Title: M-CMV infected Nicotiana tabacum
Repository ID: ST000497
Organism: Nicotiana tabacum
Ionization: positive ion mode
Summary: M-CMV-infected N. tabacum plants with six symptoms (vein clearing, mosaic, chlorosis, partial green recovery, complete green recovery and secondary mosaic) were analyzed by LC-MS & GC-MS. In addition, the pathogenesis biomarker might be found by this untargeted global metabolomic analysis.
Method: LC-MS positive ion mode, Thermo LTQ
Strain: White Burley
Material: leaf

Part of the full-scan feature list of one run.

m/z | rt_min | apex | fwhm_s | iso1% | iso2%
594.7 | 3.76 | 1.4e4 | 2 | - | -
82.3 | 3.76 | 1.3e4 | 4 | - | -
401.5 | 3.77 | 3.2e4 | 2 | - | -
176.1 | 3.77 | 2.7e4 | 7 | - | -
350.3 | 3.77 | 1.6e4 | 4 | - | -
861.5 | 3.77 | 3.7e4 | 2 | - | -
821.4 | 3.77 | 2.2e4 | 2 | 61 | -
544.5 | 3.77 | 2.0e4 | 2 | - | -
520.0 | 3.77 | 1.6e4 | 3 | - | -
545.4 | 3.77 | 1.5e4 | 3 | - | -
918.8 | 3.77 | 1.3e4 | 5 | - | -
521.5 | 3.78 | 5.0e4 | 3 | - | -
345.3 | 3.78 | 2.6e4 | 2 | - | -
498.4 | 3.78 | 1.4e4 | 4 | - | -
954.7 | 3.78 | 1.4e4 | 5 | - | -
362.2 | 3.79 | 3.0e4 | 2 | - | -
451.3 | 3.79 | 2.9e4 | 2 | 45 | -
348.4 | 3.79 | 1.9e4 | 3 | - | -
286.2 | 3.79 | 1.6e4 | 12 | - | -
331.3 | 3.79 | 1.6e4 | 4 | - | -
244.1 | 3.79 | 1.6e4 | 14 | - | -
463.3 | 3.79 | 1.5e4 | 11 | - | -
295.9 | 3.80 | 7.1e4 | 4 | - | -
285.2 | 3.80 | 3.4e4 | 4 | - | -
404.4 | 3.80 | 1.7e4 | 3 | - | -
326.1 | 3.80 | 1.7e4 | 5 | - | -
495.4 | 3.80 | 1.5e4 | 2 | - | -
363.3 | 3.80 | 1.5e4 | 2 | - | -
492.5 | 3.80 | 4.2e4 | 2 | - | -
493.5 | 3.80 | 3.5e4 | 2 | - | -
494.5 | 3.80 | 1.9e4 | 2 | - | -
222.3 | 3.80 | 1.4e4 | 3 | - | -
225.1 | 3.81 | 5.5e4 | 3 | - | -
491.6 | 3.81 | 1.5e4 | 2 | - | -
423.3 | 3.82 | 2.7e4 | 2 | 33 | -
447.3 | 3.82 | 1.3e4 | 4 | - | -
168.0 | 3.83 | 5.3e4 | 3 | - | -
166.2 | 3.83 | 4.8e4 | 3 | - | -
300.0 | 3.83 | 4.0e4 | 2 | - | -
173.0 | 3.83 | 4.0e4 | 3 | - | -
